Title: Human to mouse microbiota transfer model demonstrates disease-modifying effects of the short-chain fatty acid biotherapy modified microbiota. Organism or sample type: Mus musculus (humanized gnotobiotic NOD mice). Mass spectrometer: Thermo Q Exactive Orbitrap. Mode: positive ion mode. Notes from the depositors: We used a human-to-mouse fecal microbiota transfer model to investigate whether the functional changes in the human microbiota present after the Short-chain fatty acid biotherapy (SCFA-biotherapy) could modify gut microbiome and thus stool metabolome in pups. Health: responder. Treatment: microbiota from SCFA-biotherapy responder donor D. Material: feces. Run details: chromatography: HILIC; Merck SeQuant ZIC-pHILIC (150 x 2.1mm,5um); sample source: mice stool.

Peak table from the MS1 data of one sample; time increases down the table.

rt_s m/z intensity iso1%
294 450.224 1.2e6 -
294 247.133 1.1e6 -
294 469.304 1.1e6 -
294 288.180 1.1e6 -
294 457.232 1.0e6 -
294 520.280 9.7e5 -
295 400.270 1.9e6 -
295 408.213 1.7e6 -
295 363.238 1.6e6 -
295 423.178 1.4e6 -
295 275.161 1.4e6 -
295 309.182 1.2e6 -
295 379.187 1.2e6 -
295 351.192 1.1e6 -
295 299.161 1.1e6 -
295 235.134 1.1e6 -
295 359.182 1.0e6 -
295 303.193 1.0e6 -
296 355.187 4.7e6 -
296 369.165 3.7e6 -
296 222.113 2.8e6 -
296 209.118 1.8e6 -
296 380.265 1.6e6 -
296 244.202 1.4e6 -
296 335.125 1.4e6 -
296 256.176 1.3e6 -
296 232.098 1.3e6 -
296 396.214 1.3e6 -
296 271.154 1.3e6 -
296 431.215 1.3e6 -
296 314.173 1.2e6 -
296 319.129 1.2e6 -
296 395.217 1.1e6 -
296 412.210 1.0e6 -
297 506.280 3.9e6 -
297 323.161 3.1e6 -
297 395.181 2.9e6 -
297 269.151 2.4e6 -
297 296.162 2.0e6 -
297 395.300 2.0e6 -
297 318.204 1.5e6 -
297 303.136 1.3e6 -
297 328.153 1.3e6 -
297 318.167 1.2e6 -
297 345.212 1.1e6 -
297 394.150 1.1e6 -
297 298.177 1.1e6 -
297 293.150 1.0e6 -
297 242.114 1.0e6 -
297 320.162 1.8e6 -
297 246.124 1.5e6 -
297 450.176 1.4e6 -
298 257.150 1.2e6 -
298 338.139 9.7e5 -
299 400.139 4.9e6 24
299 295.166 4.2e6 -
299 350.155 2.3e6 -
299 344.184 1.7e6 -
299 334.129 1.6e6 -
299 337.140 1.5e6 -
299 240.069 1.3e6 -
299 356.188 1.2e6 -
299 329.151 1.1e6 -
300 239.150 1.4e6 -
300 381.166 1.2e6 -
300 241.144 1.1e6 -
301 325.139 2.5e6 -
301 357.300 1.8e6 -
301 307.152 1.5e6 -
301 333.144 1.4e6 -
301 329.114 1.1e6 -
302 125.036 5.0e6 -
302 249.127 1.8e6 -
302 309.158 1.5e6 -
302 273.124 1.4e6 -
302 308.149 1.3e6 -
302 354.272 1.0e6 -
303 277.119 1.1e6 -
303 409.165 1.0e6 -
304 356.288 3.2e6 -
304 243.134 1.5e6 -
304 326.306 1.2e6 -
304 167.107 9.9e5 -
305 188.129 3.0e6 -
305 276.181 3.0e6 -
305 288.193 1.3e6 -
305 298.275 1.0e6 -
305 185.118 9.9e5 -
306 239.139 4.3e6 -
306 217.155 4.1e6 -
306 195.123 4.0e6 -
306 394.198 1.4e6 -
306 297.182 1.4e6 -
306 427.220 1.4e6 -
306 429.373 1.3e6 -
306 283.129 1.3e6 -
306 277.177 1.0e6 -
306 435.224 9.7e5 -
307 210.113 3.5e6 -
307 261.145 1.7e6 -
